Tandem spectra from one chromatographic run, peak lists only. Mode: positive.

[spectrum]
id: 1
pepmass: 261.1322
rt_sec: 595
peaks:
261.130 | 1000
192.900 | 76
191.901 | 71
176.052 | 58
125.101 | 55
164.083 | 55
219.088 | 53
80.951 | 50
179.096 | 48
90.977 | 45

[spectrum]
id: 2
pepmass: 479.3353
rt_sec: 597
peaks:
98.985 | 1000
311.139 | 464
431.353 | 221
124.941 | 194
477.318 | 185
312.155 | 153
267.177 | 144
89.054 | 140
134.089 | 140
233.014 | 126
476.219 | 126
116.998 | 117
476.508 | 113
118.997 | 99
195.124 | 99
343.782 | 99
465.347 | 99
167.067 | 95
205.037 | 95
295.899 | 95
168.038 | 86
344.995 | 86

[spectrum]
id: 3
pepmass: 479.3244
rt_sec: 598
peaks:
479.325 | 1000
98.986 | 118
267.176 | 89
311.134 | 74
124.941 | 50
436.381 | 36
425.202 | 33
107.086 | 25
90.977 | 22
388.842 | 22
311.094 | 21
409.040 | 21
254.045 | 21
226.950 | 20
268.184 | 20
385.748 | 20
432.368 | 20
431.367 | 18
80.974 | 17
140.074 | 17
270.066 | 17
163.001 | 16

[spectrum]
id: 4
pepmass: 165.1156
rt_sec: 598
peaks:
124.088 | 1000
165.116 | 772
148.084 | 149
125.074 | 119
123.085 | 70
149.076 | 63
147.070 | 56
107.062 | 54
123.059 | 52
83.062 | 47
109.080 | 47
80.952 | 43
92.053 | 43
95.063 | 41

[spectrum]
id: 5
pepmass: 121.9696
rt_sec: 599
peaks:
121.968 | 1000
122.100 | 693
122.072 | 263

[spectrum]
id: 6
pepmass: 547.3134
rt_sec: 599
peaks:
479.323 | 1000
480.335 | 176
545.362 | 144
311.140 | 108
545.545 | 97
544.543 | 73
151.008 | 69
333.121 | 65
479.382 | 54
481.338 | 54
461.095 | 52
194.996 | 47
422.740 | 47
503.286 | 47
264.274 | 43
312.137 | 43
243.855 | 41
501.274 | 39
545.152 | 39
497.339 | 37

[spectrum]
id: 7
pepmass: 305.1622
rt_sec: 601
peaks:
305.159 | 1000
190.023 | 160
168.041 | 96
104.009 | 94
170.029 | 86
113.059 | 77
159.123 | 62
212.243 | 53
193.989 | 46
147.014 | 45
173.050 | 45
91.057 | 36
303.156 | 33

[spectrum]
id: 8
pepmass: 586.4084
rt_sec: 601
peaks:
586.411 | 1000
584.566 | 715
566.549 | 292
298.307 | 141
583.375 | 134
266.287 | 128
441.008 | 128
280.299 | 121
98.107 | 117
154.132 | 117
150.071 | 114
216.933 | 114
537.363 | 114
168.033 | 111
347.258 | 101
446.161 | 101
265.001 | 97
584.358 | 97
568.559 | 94
286.273 | 81
580.266 | 81
95.089 | 77

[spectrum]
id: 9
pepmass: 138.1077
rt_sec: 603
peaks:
98.073 | 1000
111.098 | 722
112.959 | 528
122.068 | 445

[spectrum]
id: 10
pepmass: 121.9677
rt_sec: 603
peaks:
121.967 | 1000
83.062 | 138

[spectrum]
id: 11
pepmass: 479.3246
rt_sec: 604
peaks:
479.323 | 1000
311.138 | 116
98.984 | 47
431.355 | 38
124.938 | 37
169.037 | 32
312.142 | 29
262.058 | 26
82.945 | 25
195.022 | 24
412.983 | 22
476.227 | 21
167.078 | 20
477.316 | 20
173.085 | 17
347.823 | 16
359.140 | 15
298.348 | 14
302.822 | 14
179.148 | 13
312.984 | 13
477.407 | 13

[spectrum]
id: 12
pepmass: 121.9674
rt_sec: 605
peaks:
121.969 | 1000
122.098 | 372
121.078 | 188
122.071 | 164

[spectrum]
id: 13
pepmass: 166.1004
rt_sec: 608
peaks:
166.098 | 1000
124.089 | 536
148.088 | 106
125.071 | 59
125.090 | 54
151.013 | 20
83.051 | 19
121.072 | 19
147.090 | 18

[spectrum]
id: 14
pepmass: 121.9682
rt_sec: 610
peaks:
121.966 | 1000
105.073 | 177
82.066 | 167
102.885 | 118

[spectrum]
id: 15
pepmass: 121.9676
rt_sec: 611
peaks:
121.968 | 1000
122.097 | 523
122.073 | 123
121.042 | 54

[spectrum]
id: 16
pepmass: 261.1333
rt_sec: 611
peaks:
261.131 | 1000
90.978 | 91
126.028 | 52
162.103 | 51
259.197 | 44
90.957 | 37
202.140 | 35

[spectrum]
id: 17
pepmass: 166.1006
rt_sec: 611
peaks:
166.098 | 1000
124.088 | 802
125.074 | 125
125.083 | 117
149.087 | 65
148.088 | 63
163.085 | 48
123.093 | 40
126.125 | 36
84.060 | 30
120.083 | 30
125.106 | 27
84.047 | 23

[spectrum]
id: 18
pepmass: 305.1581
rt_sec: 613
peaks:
305.157 | 1000
91.056 | 94
168.040 | 88
191.016 | 86
303.147 | 66
212.239 | 54
88.079 | 49
246.201 | 40
147.017 | 32
264.106 | 32
170.031 | 30
271.124 | 29
80.951 | 22

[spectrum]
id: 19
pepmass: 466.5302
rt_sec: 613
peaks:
466.533 | 1000
193.088 | 96
87.978 | 93
97.097 | 88
350.949 | 85
233.027 | 82
404.976 | 77
406.189 | 77
458.877 | 74
90.980 | 68
398.986 | 68
464.311 | 68
449.355 | 66
464.414 | 63
263.242 | 60
404.287 | 60
132.990 | 55
368.323 | 52
421.260 | 52
451.313 | 52
408.111 | 49
242.282 | 47

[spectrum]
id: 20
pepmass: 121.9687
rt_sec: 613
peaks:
121.967 | 1000
100.951 | 110
105.071 | 106
103.958 | 88

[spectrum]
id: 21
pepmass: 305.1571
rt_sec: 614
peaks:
305.158 | 1000
212.240 | 212
190.025 | 210
91.057 | 105
303.139 | 88
88.984 | 72
150.070 | 64
214.238 | 54
215.985 | 49
262.109 | 45
170.030 | 43
171.993 | 43
190.060 | 41
191.021 | 41
203.155 | 37
214.989 | 31

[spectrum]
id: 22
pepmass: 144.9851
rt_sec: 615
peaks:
121.968 | 1000
131.963 | 415
144.983 | 298
123.962 | 22
104.060 | 20
104.047 | 19
122.966 | 14
122.134 | 14

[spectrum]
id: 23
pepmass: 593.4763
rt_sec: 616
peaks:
593.474 | 1000
591.382 | 271
216.000 | 100
415.205 | 97
590.377 | 91
101.072 | 82
525.025 | 82
536.208 | 79
124.087 | 76
591.935 | 73
135.010 | 70
318.154 | 70
590.350 | 67
427.010 | 64
591.493 | 58
236.932 | 55
361.244 | 55
590.460 | 52
590.549 | 52
363.159 | 49

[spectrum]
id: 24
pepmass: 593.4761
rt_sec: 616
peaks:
593.470 | 1000
517.293 | 97
429.074 | 87
224.165 | 69
590.446 | 59
311.273 | 56
414.419 | 56
591.308 | 56
591.374 | 56
550.437 | 54
311.314 | 51
236.237 | 49
526.987 | 49
455.554 | 46
226.949 | 43
591.465 | 43

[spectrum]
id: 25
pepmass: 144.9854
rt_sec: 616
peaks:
121.968 | 1000
131.963 | 389
144.983 | 290
85.041 | 77
123.967 | 53
133.958 | 29
87.023 | 28
103.053 | 27
122.969 | 18
103.959 | 13
121.897 | 13
104.048 | 12

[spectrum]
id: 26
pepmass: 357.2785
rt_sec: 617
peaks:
357.277 | 1000
355.280 | 121
119.085 | 97
163.151 | 93
211.148 | 86
355.320 | 80
175.147 | 78
170.031 | 73
90.979 | 71
221.153 | 71
203.141 | 63
147.119 | 54
261.202 | 54
177.123 | 52
192.109 | 52
261.187 | 52
269.191 | 52
110.106 | 50
121.101 | 50
247.165 | 50
276.205 | 50
334.016 | 50

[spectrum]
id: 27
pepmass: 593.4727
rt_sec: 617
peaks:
593.475 | 1000
591.367 | 147
311.316 | 141
170.034 | 96
575.538 | 93
590.377 | 89
484.290 | 86
544.268 | 83
525.282 | 80
574.564 | 80
547.330 | 77
310.315 | 73
340.359 | 67
535.262 | 67
587.191 | 67
565.573 | 64
590.936 | 57
527.397 | 54
591.427 | 51

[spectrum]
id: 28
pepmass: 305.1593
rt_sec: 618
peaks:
305.158 | 1000
212.236 | 90
191.015 | 72
190.018 | 69
303.103 | 66
91.058 | 64
213.245 | 53
263.189 | 43
114.133 | 38
170.042 | 37
190.135 | 33
102.888 | 31
168.043 | 29
264.158 | 28
303.208 | 25
151.009 | 21

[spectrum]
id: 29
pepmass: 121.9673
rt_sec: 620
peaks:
121.967 | 1000
122.068 | 81
121.062 | 71
122.098 | 59

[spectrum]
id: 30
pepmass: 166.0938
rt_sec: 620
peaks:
124.089 | 1000
125.074 | 240
148.085 | 73
149.084 | 63
84.047 | 43
138.102 | 43
81.044 | 42
124.045 | 28
126.069 | 25

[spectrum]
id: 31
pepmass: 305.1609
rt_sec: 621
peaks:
305.159 | 1000
168.039 | 91
212.234 | 64
191.915 | 50
175.066 | 47
147.019 | 45
92.060 | 44
258.015 | 41
177.103 | 38
190.017 | 32
80.950 | 31
199.992 | 31
104.012 | 26
302.055 | 26
303.114 | 26
235.901 | 25
303.149 | 23

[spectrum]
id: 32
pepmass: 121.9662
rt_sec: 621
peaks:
121.967 | 1000
82.068 | 112

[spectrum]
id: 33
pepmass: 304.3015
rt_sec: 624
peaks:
304.305 | 1000
212.237 | 689
190.020 | 536
91.055 | 243
90.980 | 140
168.036 | 140
147.017 | 126
191.008 | 126
87.979 | 113
261.052 | 108
279.257 | 108
205.125 | 104
214.997 | 99
172.029 | 81

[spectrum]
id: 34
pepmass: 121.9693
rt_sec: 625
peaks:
121.969 | 1000
107.073 | 86

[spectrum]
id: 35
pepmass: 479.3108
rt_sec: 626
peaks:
311.130 | 1000
312.064 | 866
267.177 | 689
179.112 | 667
173.028 | 645
477.287 | 645
289.042 | 600
298.017 | 600
312.158 | 555
243.943 | 533
368.030 | 511
477.230 | 489
98.986 | 467
242.292 | 422
343.067 | 422
331.093 | 400
341.221 | 400
438.980 | 378

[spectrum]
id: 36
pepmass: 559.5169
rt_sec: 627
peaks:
559.516 | 1000
515.335 | 124
521.256 | 84
158.965 | 77
495.296 | 66
218.924 | 61
557.535 | 59
411.263 | 54
231.251 | 52
357.187 | 45
422.880 | 45
557.027 | 45
354.894 | 42
556.373 | 42
211.134 | 40
226.947 | 40
293.036 | 40
313.900 | 40
436.025 | 38
309.274 | 37
421.186 | 37
437.206 | 37

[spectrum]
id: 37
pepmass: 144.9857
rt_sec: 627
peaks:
121.967 | 1000
144.984 | 370
131.963 | 322
103.956 | 27
132.962 | 14
85.041 | 12
123.966 | 12

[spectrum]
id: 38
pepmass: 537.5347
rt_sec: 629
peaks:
282.279 | 1000
537.534 | 741
281.296 | 305
283.285 | 199
299.314 | 167
284.284 | 84
253.269 | 64
202.164 | 62
468.116 | 60
101.074 | 56
111.091 | 54
151.807 | 54
254.251 | 50
312.288 | 50
480.312 | 50
299.248 | 48
299.272 | 46
313.252 | 46
213.982 | 44
280.272 | 44
335.168 | 44
368.954 | 44

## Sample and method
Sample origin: Homo sapiens
Acquired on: maXis impact HD
This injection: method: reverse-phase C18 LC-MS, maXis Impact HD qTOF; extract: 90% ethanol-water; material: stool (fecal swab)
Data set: American Gut Phase 1 - Metabolomics
MassIVE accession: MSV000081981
